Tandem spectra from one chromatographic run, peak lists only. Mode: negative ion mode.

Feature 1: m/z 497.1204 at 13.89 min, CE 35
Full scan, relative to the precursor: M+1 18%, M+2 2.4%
|m/z|RA|
|:---|:---|
|154.9626|100|
|349.3597|5|
|392.9853|33|
|423.1102|11|
|452.8900|9|

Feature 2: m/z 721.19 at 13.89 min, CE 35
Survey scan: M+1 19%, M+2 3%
|m/z|RA|
|:---|:---|
|377.4593|23|
|379.0100|100|
|422.3475|12|
|449.2348|8|
|459.2178|21|
|529.3076|23|
|702.4111|4|
|703.0743|4|

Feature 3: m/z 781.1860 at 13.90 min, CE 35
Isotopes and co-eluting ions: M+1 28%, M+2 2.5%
|m/z|RA|
|:---|:---|
|334.9677|34|
|438.9114|41|
|537.2751|16|
|546.1039|65|
|624.9415|11|
|702.4651|44|
|737.2828|22|
|762.4333|100|

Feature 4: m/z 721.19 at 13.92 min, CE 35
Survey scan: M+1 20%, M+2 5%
|m/z|RA|
|:---|:---|
|274.7443|10|
|377.7632|24|
|379.0972|64|
|417.0391|44|
|420.8809|29|
|489.5279|16|
|529.0186|100|
|588.8476|45|
|595.3533|27|
|597.5775|14|
|672.7974|27|
|684.9944|18|

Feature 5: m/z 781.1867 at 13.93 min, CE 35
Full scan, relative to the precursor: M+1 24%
|m/z|RA|
|:---|:---|
|231.0966|7|
|273.1855|19|
|358.9178|17|
|383.2639|14|
|403.0167|35|
|420.7348|12|
|439.0896|100|
|536.3486|9|
|591.0559|8|
|665.4247|24|
|666.4055|16|
|744.9199|11|

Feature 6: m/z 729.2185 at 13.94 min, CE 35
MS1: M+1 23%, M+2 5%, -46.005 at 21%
|m/z|RA|
|:---|:---|
|229.0887|20|
|387.3172|100|
|470.0655|50|
|477.4365|23|
|631.7221|87|
|632.4091|47|
|683.9278|95|
|698.2922|57|
|711.7401|40|
|712.4811|17|

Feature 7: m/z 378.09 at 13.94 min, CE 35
|m/z|RA|
|:---|:---|
|160.9839|100|
|162.0482|20|
|178.9719|27|
|179.9728|19|
|263.0145|6|

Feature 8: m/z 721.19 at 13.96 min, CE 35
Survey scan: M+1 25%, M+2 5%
|m/z|RA|
|:---|:---|
|378.2635|55|
|378.9880|100|
|421.0963|21|
|438.0153|10|
|466.9141|39|
|511.9940|40|
|527.9913|46|
|529.1400|56|
|674.9178|14|
|685.0513|13|
|702.9350|31|
|703.7413|22|
|711.2194|47|
|711.8950|40|

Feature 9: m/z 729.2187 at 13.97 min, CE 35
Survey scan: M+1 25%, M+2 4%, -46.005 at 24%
|m/z|RA|
|:---|:---|
|244.1376|30|
|388.0667|67|
|434.9096|19|
|512.7844|100|
|538.8989|17|
|539.9813|21|
|566.9050|14|
|702.4179|30|
|712.4040|23|
|713.0148|27|

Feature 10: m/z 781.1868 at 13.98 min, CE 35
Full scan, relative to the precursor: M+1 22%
|m/z|RA|
|:---|:---|
|303.0471|6|
|438.9738|100|
|538.4958|20|
|558.6768|17|
|650.5367|5|
|664.2656|7|
|707.0730|30|
|719.0310|35|
|745.2008|17|

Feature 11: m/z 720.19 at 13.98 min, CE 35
|m/z|RA|
|:---|:---|
|376.2180|26|
|376.8788|28|
|378.0566|79|
|480.4044|7|
|506.7502|5|
|527.7661|100|
|539.7289|9|
|608.4915|12|
|701.2252|8|

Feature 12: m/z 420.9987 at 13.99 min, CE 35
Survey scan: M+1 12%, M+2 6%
|m/z|RA|
|:---|:---|
|190.9515|100|
|241.1613|8|
|259.0786|9|
|343.1644|5|
|361.1498|48|
|402.9819|11|

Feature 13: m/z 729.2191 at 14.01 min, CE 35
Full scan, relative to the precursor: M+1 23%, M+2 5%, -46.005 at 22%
|m/z|RA|
|:---|:---|
|300.1546|21|
|376.9424|100|
|387.4364|40|
|388.1160|14|
|409.2010|7|
|462.8777|30|
|522.1899|32|
|549.3959|11|
|626.1005|16|
|670.3094|11|
|686.2062|35|
|712.4083|20|

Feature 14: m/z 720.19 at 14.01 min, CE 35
|m/z|RA|
|:---|:---|
|284.9500|31|
|333.9903|46|
|376.9972|68|
|377.9153|82|
|437.9329|100|
|527.5338|12|
|528.1852|62|
|556.8962|27|
|560.5848|30|
|589.4175|44|
|600.1545|20|
|622.2515|78|
|690.3601|22|

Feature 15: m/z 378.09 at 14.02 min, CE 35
|m/z|RA|
|:---|:---|
|143.0107|5|
|160.9900|100|
|162.0341|25|
|178.8677|35|
|180.0046|8|
|262.8401|5|
|341.1110|5|
|342.2165|5|

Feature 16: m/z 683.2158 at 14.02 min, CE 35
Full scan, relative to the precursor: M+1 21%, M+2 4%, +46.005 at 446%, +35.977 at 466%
|m/z|RA|
|:---|:---|
|210.0468|7|
|340.7293|5|
|413.0039|5|
|430.9126|4|
|490.7272|11|
|520.8854|6|
|585.3688|6|
|595.2518|8|
|603.5101|30|
|621.3267|35|
|622.9810|9|
|665.1805|100|

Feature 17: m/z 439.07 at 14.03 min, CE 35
|m/z|RA|
|:---|:---|
|143.1564|8|
|160.9997|100|
|179.1312|41|
|228.8092|6|
|272.9144|23|
|277.1342|61|
|316.7654|8|
|319.0186|13|
|326.8436|16|
|333.0086|8|
|333.9957|6|
|334.9359|35|
|350.1636|6|
|361.1442|7|
|377.3045|6|
|379.0179|71|
|381.0212|14|
|393.1088|21|
|394.7616|26|
|420.1466|24|
|420.9744|93|

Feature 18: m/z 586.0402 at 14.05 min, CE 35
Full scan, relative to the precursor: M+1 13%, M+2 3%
|m/z|RA|
|:---|:---|
|199.9603|23|
|287.9910|6|
|304.0526|77|
|378.1106|25|
|396.1350|52|
|424.0192|6|
|436.2137|16|
|466.1306|11|
|482.1784|35|
|496.0645|11|
|526.0568|100|
|568.1763|16|

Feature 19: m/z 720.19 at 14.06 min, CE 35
|m/z|RA|
|:---|:---|
|246.1359|21|
|346.8043|25|
|359.9066|31|
|378.0728|52|
|439.9273|23|
|463.5344|59|
|502.8577|17|
|528.0357|100|
|540.1583|20|
|701.6288|37|

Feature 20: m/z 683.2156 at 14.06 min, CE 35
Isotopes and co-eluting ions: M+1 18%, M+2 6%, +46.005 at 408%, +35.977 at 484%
|m/z|RA|
|:---|:---|
|297.2166|6|
|341.1119|49|
|464.3076|8|
|468.8902|14|
|490.8608|19|
|494.0560|8|
|502.6754|31|
|585.1353|8|
|587.2066|15|
|595.1121|57|
|603.1832|53|
|621.4113|10|
|623.0198|19|
|636.8477|5|
|647.5902|25|
|665.2143|100|

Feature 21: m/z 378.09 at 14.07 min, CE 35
|m/z|RA|
|:---|:---|
|161.0053|100|
|162.0500|15|
|178.9833|36|
|180.0714|5|
|262.8664|6|
|341.0191|10|
|342.0960|5|

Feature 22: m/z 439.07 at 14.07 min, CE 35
|m/z|RA|
|:---|:---|
|161.1252|100|
|179.0041|26|
|191.0169|6|
|258.8492|17|
|319.1259|5|
|333.7152|8|
|334.8200|24|
|348.3419|7|
|354.9648|5|
|379.1141|34|
|393.1892|8|
|394.8752|6|
|420.1548|10|
|421.1495|54|

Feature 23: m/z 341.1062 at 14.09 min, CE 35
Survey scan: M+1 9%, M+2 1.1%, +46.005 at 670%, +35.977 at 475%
|m/z|RA|
|:---|:---|
|125.1135|5|
|132.9493|5|
|160.9622|100|
|173.0373|4|
|179.0237|23|
|236.9936|13|
|253.1113|5|
|295.1454|14|
|323.0570|6|

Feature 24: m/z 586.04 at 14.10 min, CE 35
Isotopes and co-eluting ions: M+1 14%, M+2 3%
|m/z|RA|
|:---|:---|
|199.9248|22|
|258.0476|5|
|288.0999|7|
|303.8990|67|
|377.9734|22|
|396.0656|46|
|436.1391|6|
|466.1102|11|
|482.0829|28|
|495.9967|5|
|526.1206|100|
|568.1103|14|

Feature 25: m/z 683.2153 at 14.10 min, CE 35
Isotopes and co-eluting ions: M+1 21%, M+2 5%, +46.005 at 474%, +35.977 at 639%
|m/z|RA|
|:---|:---|
|341.0847|47|
|442.9290|4|
|484.5311|5|
|489.1622|15|
|490.8718|35|
|520.7601|8|
|562.8055|11|
|569.1732|7|
|587.3969|11|
|595.3847|14|
|603.2590|54|
|621.1636|15|
|647.1259|9|
|665.2065|100|

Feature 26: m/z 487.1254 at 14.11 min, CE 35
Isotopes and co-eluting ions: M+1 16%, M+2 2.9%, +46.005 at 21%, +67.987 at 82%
|m/z|RA|
|:---|:---|
|144.9848|100|
|299.2410|13|
|318.8101|5|
|355.2166|10|
|384.8332|4|
|398.6715|9|
|403.1661|12|
|404.9369|5|
|411.2142|12|
|440.8803|12|
|441.6829|7|
|443.0106|22|
|450.9726|10|

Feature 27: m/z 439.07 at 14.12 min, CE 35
|m/z|RA|
|:---|:---|
|124.9824|7|
|161.0197|100|
|178.9591|51|
|230.0569|9|
|258.9647|5|
|263.1576|15|
|272.9874|7|
|301.6961|5|
|333.3093|36|
|335.1791|22|
|340.9565|10|
|351.0837|4|
|353.0239|5|
|375.7341|5|
|378.9911|49|
|395.3452|9|
|419.4790|9|
|421.1606|67|

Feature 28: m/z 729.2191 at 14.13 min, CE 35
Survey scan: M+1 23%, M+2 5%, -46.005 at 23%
|m/z|RA|
|:---|:---|
|280.9077|27|
|384.9569|100|
|387.2194|99|
|470.4162|13|
|473.8342|27|
|538.7893|18|
|609.2084|15|
|640.7150|33|
|708.3786|29|

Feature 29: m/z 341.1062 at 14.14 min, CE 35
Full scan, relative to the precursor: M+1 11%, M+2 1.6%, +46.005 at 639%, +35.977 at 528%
|m/z|RA|
|:---|:---|
|154.8377|5|
|160.9815|100|
|167.0785|9|
|178.9573|20|
|224.9524|5|
|297.2888|4|
|323.0598|5|

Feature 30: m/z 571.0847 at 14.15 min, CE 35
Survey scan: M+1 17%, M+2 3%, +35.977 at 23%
|m/z|RA|
|:---|:---|
|190.9720|20|
|229.0099|100|
|390.9813|5|
|409.0641|21|
|493.0324|7|
|511.0913|18|

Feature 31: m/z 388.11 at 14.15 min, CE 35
|m/z|RA|
|:---|:---|
|160.9874|42|
|162.0539|30|
|180.0257|8|
|264.0095|5|
|341.9424|100|

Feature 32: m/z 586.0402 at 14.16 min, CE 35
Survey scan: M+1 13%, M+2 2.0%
|m/z|RA|
|:---|:---|
|199.9507|22|
|303.9699|63|
|378.0930|28|
|396.1525|40|
|436.1208|9|
|466.1103|8|
|482.1730|29|
|496.0717|10|
|526.1198|100|
|568.1433|7|

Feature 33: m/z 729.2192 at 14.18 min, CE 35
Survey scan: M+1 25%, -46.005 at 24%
|m/z|RA|
|:---|:---|
|327.0903|50|
|344.1234|39|
|366.2386|24|
|368.7277|25|
|387.1332|100|
|537.4561|16|
|582.8792|38|
|684.5455|34|

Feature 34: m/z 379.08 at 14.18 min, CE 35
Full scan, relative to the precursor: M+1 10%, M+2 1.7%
|m/z|RA|
|:---|:---|
|142.9848|6|
|161.0008|100|
|161.9173|16|
|178.8899|37|
|179.9451|5|
|341.1835|6|

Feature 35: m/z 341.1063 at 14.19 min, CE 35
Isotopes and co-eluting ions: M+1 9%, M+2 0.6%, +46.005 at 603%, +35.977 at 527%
|m/z|RA|
|:---|:---|
|112.8669|5|
|130.9688|8|
|143.1171|5|
|154.9750|4|
|161.0519|100|
|178.9081|35|
|200.9491|5|
|236.9911|7|
|251.8867|4|
|254.9721|11|
|277.0459|6|
|280.9848|10|
|295.3373|7|
|296.9849|10|
|305.1066|6|
|323.2912|8|

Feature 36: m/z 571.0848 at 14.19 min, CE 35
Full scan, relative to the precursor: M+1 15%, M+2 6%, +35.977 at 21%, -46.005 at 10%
|m/z|RA|
|:---|:---|
|191.0028|28|
|229.0317|100|
|390.9537|8|
|409.0656|23|
|451.0289|9|
|492.8793|8|
|511.0557|27|

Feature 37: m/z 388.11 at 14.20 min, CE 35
|m/z|RA|
|:---|:---|
|161.0949|50|
|162.0106|26|
|179.0984|6|
|341.1734|23|
|342.1009|100|
|352.0753|4|

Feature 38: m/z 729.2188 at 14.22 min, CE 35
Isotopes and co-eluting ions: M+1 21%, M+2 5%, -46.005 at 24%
|m/z|RA|
|:---|:---|
|297.0290|32|
|385.1492|10|
|387.0934|30|
|429.2183|8|
|449.2073|24|
|453.8036|36|
|582.9526|12|
|645.4734|37|
|693.7713|43|
|710.2465|100|

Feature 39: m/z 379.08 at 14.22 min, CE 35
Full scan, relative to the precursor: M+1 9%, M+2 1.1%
|m/z|RA|
|:---|:---|
|142.8748|6|
|160.9606|100|
|162.0071|22|
|178.9099|37|
|179.9923|7|
|262.7496|8|
|341.0290|5|
|342.0654|4|

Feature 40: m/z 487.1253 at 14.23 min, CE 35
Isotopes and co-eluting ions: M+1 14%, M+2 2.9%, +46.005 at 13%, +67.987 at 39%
|m/z|RA|
|:---|:---|
|144.8997|100|
|161.0374|4|
|179.0120|5|
|328.8716|5|
|383.1258|10|
|440.9479|13|
|442.4460|8|
|457.4984|11|
|469.1873|5|

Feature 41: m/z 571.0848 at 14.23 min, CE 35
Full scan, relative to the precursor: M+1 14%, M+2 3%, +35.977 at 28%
|m/z|RA|
|:---|:---|
|190.9786|18|
|229.0248|100|
|390.8572|6|
|409.0897|22|
|492.9728|5|
|511.1097|25|

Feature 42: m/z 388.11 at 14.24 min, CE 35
|m/z|RA|
|:---|:---|
|160.9196|35|
|161.9915|40|
|178.9923|5|
|191.0855|6|
|264.1815|4|
|281.9375|6|
|290.1881|6|
|340.7867|13|
|341.4202|14|
|342.0474|100|

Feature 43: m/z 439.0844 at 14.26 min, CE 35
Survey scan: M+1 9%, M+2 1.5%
|m/z|RA|
|:---|:---|
|160.9319|100|
|178.9546|51|
|213.2238|17|
|233.2725|14|
|277.1323|21|
|299.8694|17|
|302.6802|16|
|326.0412|22|
|335.0264|35|
|341.0524|16|
|341.9742|6|
|379.2032|69|
|395.0925|5|
|403.1158|6|
|421.1409|81|

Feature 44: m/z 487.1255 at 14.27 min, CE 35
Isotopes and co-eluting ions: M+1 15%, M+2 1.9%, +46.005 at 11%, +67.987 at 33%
|m/z|RA|
|:---|:---|
|144.9348|100|
|179.0207|6|
|295.1417|5|
|383.2120|4|
|399.1163|8|
|414.0110|9|
|440.8774|6|
|451.2560|5|
|466.9521|5|
|468.6659|10|

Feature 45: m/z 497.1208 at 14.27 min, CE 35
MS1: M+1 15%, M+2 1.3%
|m/z|RA|
|:---|:---|
|154.9420|100|
|335.0617|7|
|392.9091|44|
|393.7863|6|
|407.0045|5|
|435.0974|16|
|437.1580|10|
|461.0327|9|

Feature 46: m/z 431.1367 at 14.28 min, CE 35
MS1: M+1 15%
|m/z|RA|
|:---|:---|
|160.9886|100|
|179.0266|19|
|280.8412|8|
|311.1159|14|
|341.0597|27|
|371.0946|19|
|385.1851|11|
|412.9886|5|

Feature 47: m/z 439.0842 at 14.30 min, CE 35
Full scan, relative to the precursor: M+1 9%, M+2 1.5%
|m/z|RA|
|:---|:---|
|142.9839|5|
|161.0116|94|
|168.1894|7|
|178.9469|41|
|259.0586|13|
|262.9770|12|
|277.1764|13|
|289.3013|6|
|300.1312|6|
|332.0837|7|
|335.0061|26|
|341.2540|9|
|379.0969|67|
|384.8191|8|
|419.9338|9|
|421.2320|100|

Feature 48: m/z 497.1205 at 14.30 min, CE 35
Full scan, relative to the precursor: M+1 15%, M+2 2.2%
|m/z|RA|
|:---|:---|
|155.0038|100|
|392.9739|22|
|409.9384|4|
|418.7014|7|
|421.3856|6|
|435.0977|8|
|437.2598|12|
|461.0442|8|

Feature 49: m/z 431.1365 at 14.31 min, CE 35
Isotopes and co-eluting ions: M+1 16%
|m/z|RA|
|:---|:---|
|160.9553|100|
|178.9886|33|
|311.0284|15|
|340.9646|24|
|371.0216|24|
|385.1684|11|

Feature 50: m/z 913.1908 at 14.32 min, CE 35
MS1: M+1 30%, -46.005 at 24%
|m/z|RA|
|:---|:---|
|483.0842|77|
|897.2901|100|

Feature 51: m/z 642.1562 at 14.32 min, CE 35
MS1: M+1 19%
|m/z|RA|
|:---|:---|
|300.1528|100|

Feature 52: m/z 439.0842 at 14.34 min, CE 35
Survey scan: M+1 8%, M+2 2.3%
|m/z|RA|
|:---|:---|
|142.9133|9|
|160.9274|83|
|179.1670|14|
|231.2188|6|
|276.8320|7|
|332.9053|14|
|334.8604|7|
|347.0587|6|
|348.9394|16|
|365.2561|28|
|379.0071|84|
|420.3947|15|
|421.1527|100|

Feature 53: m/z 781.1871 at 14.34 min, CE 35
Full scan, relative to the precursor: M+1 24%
|m/z|RA|
|:---|:---|
|343.0381|18|
|421.1929|83|
|438.7950|82|
|543.1858|24|
|624.9760|49|
|707.4744|100|
|762.9154|23|

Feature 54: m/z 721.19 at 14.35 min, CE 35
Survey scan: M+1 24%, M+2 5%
|m/z|RA|
|:---|:---|
|259.0454|8|
|302.8870|16|
|377.2533|11|
|378.7427|100|
|379.3453|7|
|480.8962|10|
|529.2443|19|
|683.0985|35|
|685.3635|29|

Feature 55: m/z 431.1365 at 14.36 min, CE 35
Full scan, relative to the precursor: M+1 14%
|m/z|RA|
|:---|:---|
|142.9749|5|
|161.0137|100|
|178.9624|33|
|262.7051|9|
|280.8629|8|
|311.0716|14|
|340.9583|23|
|370.9984|18|
|385.1775|15|

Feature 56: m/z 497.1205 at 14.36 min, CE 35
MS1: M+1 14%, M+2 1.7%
|m/z|RA|
|:---|:---|
|152.8562|5|
|154.9702|100|
|393.0645|21|
|398.9780|10|
|407.0723|7|
|434.8893|20|
|437.1127|25|
|461.1540|9|
|466.7758|5|
|478.9452|7|

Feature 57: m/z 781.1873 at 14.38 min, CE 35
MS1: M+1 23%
|m/z|RA|
|:---|:---|
|335.1445|11|
|420.9239|25|
|438.0446|67|
|439.1273|100|
|589.3764|7|
|647.5436|7|
|734.7188|9|

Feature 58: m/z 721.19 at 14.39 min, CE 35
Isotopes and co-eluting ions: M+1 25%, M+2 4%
|m/z|RA|
|:---|:---|
|377.4811|100|
|378.9711|37|

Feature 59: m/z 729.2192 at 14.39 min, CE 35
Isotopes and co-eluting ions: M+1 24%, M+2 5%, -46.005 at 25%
|m/z|RA|
|:---|:---|
|369.8455|19|
|387.1580|24|
|527.0222|25|
|538.4463|49|
|539.9748|22|
|632.3117|100|

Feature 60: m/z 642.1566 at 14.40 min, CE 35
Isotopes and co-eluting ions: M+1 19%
|m/z|RA|
|:---|:---|
|300.1438|100|

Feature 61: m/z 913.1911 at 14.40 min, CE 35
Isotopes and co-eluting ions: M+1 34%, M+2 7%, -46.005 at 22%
|m/z|RA|
|:---|:---|
|570.8635|100|
|784.3739|55|
|815.7244|68|

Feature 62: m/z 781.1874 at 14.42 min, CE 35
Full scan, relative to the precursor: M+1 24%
|m/z|RA|
|:---|:---|
|372.8681|46|
|439.0217|93|
|506.0029|35|
|538.4398|34|
|635.0267|37|
|636.2298|16|
|666.5627|49|
|707.3990|100|
|744.6154|19|

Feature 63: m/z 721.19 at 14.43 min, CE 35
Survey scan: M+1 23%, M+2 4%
|m/z|RA|
|:---|:---|
|303.0679|41|
|306.9561|28|
|348.0182|19|
|379.2535|100|
|462.9507|13|
|481.1143|31|
|528.9772|21|
|531.4802|12|
|541.3588|54|
|600.7413|46|
|658.3376|93|

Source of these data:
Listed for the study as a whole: food metagenome, blank sample
MS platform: LTQ-FT (Thermo Fisher Scientific)
Run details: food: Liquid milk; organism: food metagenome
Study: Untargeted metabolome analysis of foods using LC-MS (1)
